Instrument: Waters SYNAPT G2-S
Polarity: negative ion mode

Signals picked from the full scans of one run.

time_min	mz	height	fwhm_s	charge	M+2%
15.66	768.708	2.9e3	21	1	17
15.66	794.723	1.3e3	21	1	-
15.66	758.677	6.7e2	32	-	-
15.66	714.649	5.7e2	21	-	-
15.66	183.011	4.6e2	40	-	-
15.66	744.660	4.4e2	26	-	-
15.66	836.729	4.2e2	24	-	-
15.66	806.720	2.9e2	26	-	-
15.66	760.682	2.9e2	15	-	-
15.71	798.717	1.4e3	18	1	-
15.71	767.695	7.8e2	49	-	-
15.71	736.681	7.6e2	18	1	-
15.71	727.660	6.8e2	21	1	-
15.71	701.645	6.4e2	15	1	-
15.71	335.188	3.8e2	419	-	-
15.71	224.802	3.0e2	61	-	-
15.76	753.677	9.2e2	29	-	-
15.76	821.686	8.2e2	29	-	-
15.76	822.689	6.9e2	21	-	-
15.76	243.196	3.1e2	162	-	-
15.76	223.099	2.8e2	20	-	-
15.81	808.738	5.8e2	17	1	-
15.81	820.738	5.0e2	23	-	-
15.81	759.679	4.0e2	12	-	-
15.81	850.745	3.6e2	26	-	-
15.81	864.762	3.2e2	35	-	-
15.86	782.722	1.6e3	17	1	-
15.86	738.696	1.2e3	20	1	-
15.86	780.707	7.4e2	43	-	-
15.86	715.660	6.5e2	17	-	-
15.86	865.589	5.7e2	130	1	-
15.86	772.694	4.8e2	14	-	-
15.86	218.982	4.6e2	191	-	-
15.86	849.719	4.0e2	23	1	-
15.86	612.313	3.7e2	154	-	-
15.91	812.733	1.5e3	17	1	-
15.91	750.698	1.3e3	17	-	-
15.91	835.701	5.6e2	29	1	-
15.91	609.557	5.4e2	186	-	-
15.91	216.045	4.9e2	58	-	-
15.91	795.593	4.4e2	64	1	-
15.91	277.181	4.2e2	145	-	-
15.91	151.040	4.0e2	303	-	-
15.91	527.313	2.9e2	58	-	-
15.91	956.653	2.9e2	58	-	-
15.91	270.963	2.8e2	46	-	-
15.99	822.754	6.7e2	17	1	-
15.99	941.644	4.0e2	29	-	-
15.99	866.779	3.2e2	14	-	-
15.99	834.755	3.1e2	17	-	-
15.99	273.962	3.0e2	119	-	-
15.99	341.143	2.8e2	29	-	-
16.04	796.741	2.3e3	15	1	-
16.04	752.713	1.9e3	17	1	-
16.04	786.706	7.1e2	40	1	-
16.04	781.709	6.7e2	23	-	-
16.04	742.681	4.3e2	20	-	-
16.09	729.677	3.2e3	12	1	16
16.09	805.623	3.2e3	116	1	34
16.09	755.691	1.4e3	17	1	-
16.09	703.660	8.4e2	12	-	-
16.09	954.652	6.0e2	130	-	-
16.09	263.165	5.6e2	268	-	-
16.09	395.245	5.1e2	168	-	-
16.09	395.316	3.7e2	187	-	-
16.09	93.046	3.6e2	258	-	-
16.09	215.165	3.4e2	67	-	-
16.09	394.944	2.9e2	58	-	-
16.14	796.734	1.8e3	23	-	-
16.14	1027.837	5.2e2	12	-	-
16.14	283.191	5.0e2	363	-	-
16.14	378.918	4.3e2	250	-	-
16.14	336.227	4.0e2	26	-	-
16.14	197.991	3.7e2	248	-	-
16.14	165.030	3.0e2	32	-	-
16.19	810.755	1.1e3	12	-	-
16.19	714.475	9.7e2	245	-	-
16.19	766.728	9.1e2	15	-	-
16.19	717.676	7.2e2	12	-	-
16.19	337.237	6.0e2	87	-	-
16.19	848.771	4.0e2	15	-	-
16.19	267.123	3.5e2	87	-	-
16.19	213.055	2.9e2	87	-	-
16.19	612.394	2.8e2	32	-	-
16.24	100.933	3.1e3	379	-	-
16.24	309.145	1.3e3	321	-	-
16.24	778.729	1.2e3	18	-	-
16.24	743.691	9.0e2	15	1	-
16.24	475.173	3.0e2	58	-	-
16.24	267.233	3.0e2	26	-	-
16.24	295.155	2.9e2	131	-	-
16.29	1031.826	2.1e3	9	-	-
16.29	196.024	1.1e3	248	-	-
16.29	1029.813	7.6e2	9	-	-
16.29	397.333	3.6e2	29	-	-
16.29	272.231	3.1e2	87	-	-
16.34	731.692	1.7e3	14	-	-
16.34	780.743	1.6e3	14	-	-
16.34	964.851	4.4e2	32	-	-
16.34	269.138	4.2e2	232	-	-
16.34	138.027	3.2e2	67	-	-
16.34	323.161	3.0e2	26	-	-
16.34	319.227	3.0e2	84	-	-
16.40	757.706	2.4e3	14	-	-
16.40	783.724	1.4e3	14	1	-
16.40	200.964	9.4e2	197	-	-
16.40	211.097	6.6e2	154	-	-
16.40	401.122	4.8e2	197	-	-
16.40	285.206	4.2e2	373	-	-
16.40	241.047	3.4e2	125	-	-
16.40	223.134	3.3e2	165	-	-
16.40	257.212	3.2e2	206	-	-
16.40	171.066	3.0e2	200	-	-
16.40	248.166	3.0e2	122	-	-
16.40	341.206	2.9e2	26	-	-
16.47	835.615	6.9e2	99	1	-
16.47	180.993	5.5e2	84	-	-
16.47	93.034	4.7e2	312	-	-
16.47	1055.869	4.5e2	20	-	-
16.47	348.953	4.4e2	171	-	-
16.47	874.706	4.2e2	87	-	-
16.47	833.655	4.1e2	122	-	-
16.47	239.064	4.0e2	130	-	-
16.47	955.657	4.0e2	44	-	-
16.47	405.266	3.7e2	302	-	-
16.47	367.285	3.4e2	212	-	-
16.47	339.253	3.1e2	186	-	-
16.47	100.926	3.1e2	52	-	-
16.47	301.164	2.9e2	63	-	-
16.52	293.177	1.1e4	364	1	-
16.52	154.974	1.5e3	226	-	-
16.52	204.970	1.3e3	212	-	-
16.52	236.908	1.1e3	192	-	-
16.52	152.978	6.7e2	184	-	-
16.52	429.151	6.1e2	64	-	-
16.52	771.720	5.4e2	14	-	-
16.52	222.157	3.9e2	131	-	-
16.52	666.059	3.3e2	238	-	-
16.58	966.869	1.2e3	9	-	-
16.58	310.927	6.6e2	232	-	-
16.58	922.840	5.8e2	12	-	-
16.58	249.186	4.3e2	131	-	-
16.58	160.975	3.6e2	191	-	-
16.58	193.088	3.6e2	244	-	-
16.58	220.965	3.4e2	206	-	-
16.58	265.951	3.4e2	64	-	-
16.58	253.144	3.4e2	366	-	-
16.58	242.082	3.4e2	318	-	-
16.58	265.180	3.4e2	87	-	-
16.58	341.269	3.3e2	93	-	-
16.58	445.145	3.1e2	122	-	-
16.58	195.026	3.0e2	58	-	-
16.63	948.856	8.5e2	26	1	-
16.63	274.981	7.2e2	203	-	-
16.63	136.891	5.8e2	235	-	-
16.63	938.833	5.2e2	18	1	-
16.63	267.158	5.0e2	64	-	-
16.63	156.981	4.8e2	198	-	-
16.63	343.212	4.8e2	256	-	-
16.63	167.107	4.5e2	145	-	-
16.63	544.312	4.4e2	133	-	-
16.63	255.063	4.2e2	300	-	-
16.63	193.160	4.1e2	247	-	-
16.63	310.148	3.5e2	168	-	-
16.63	239.060	3.5e2	23	-	-
16.63	937.629	3.4e2	46	-	-
16.63	865.588	3.1e2	47	-	-
16.63	659.401	3.1e2	174	-	-
16.63	297.168	3.0e2	331	-	-
16.63	278.140	2.9e2	23	-	-
16.63	257.175	2.9e2	35	-	-
16.63	290.140	2.8e2	105	-	-
16.68	808.773	1.1e3	12	-	-
16.68	277.144	9.7e2	221	-	-
16.68	785.735	6.7e2	20	-	-
16.68	197.963	5.1e2	212	-	-
16.68	936.856	4.8e2	15	-	-
16.68	411.321	3.7e2	142	-	-
16.68	371.243	3.7e2	373	-	-
16.68	215.128	3.6e2	90	-	-
16.68	974.872	3.5e2	23	-	-
16.68	165.020	2.9e2	93	-	-
16.73	878.664	1.4e3	104	1	30
16.73	962.872	6.2e2	26	1	-
16.73	980.883	5.8e2	17	-	-
16.73	934.843	4.5e2	37	-	-
16.73	831.655	4.3e2	75	-	-
16.73	285.243	3.9e2	253	-	-
16.73	716.473	3.9e2	408	-	-
16.73	517.193	3.1e2	206	-	-
16.73	298.956	3.1e2	69	-	-
16.73	224.129	3.0e2	64	-	-
16.78	116.920	7.0e2	283	-	-
16.78	361.164	6.5e2	223	-	-
16.78	315.181	5.7e2	258	-	-
16.78	313.238	5.3e2	200	-	-
16.78	146.984	3.1e2	293	-	-
16.78	953.849	2.8e2	20	-	-
16.83	158.975	6.6e3	254	1	-
16.83	236.105	2.6e3	223	1	-
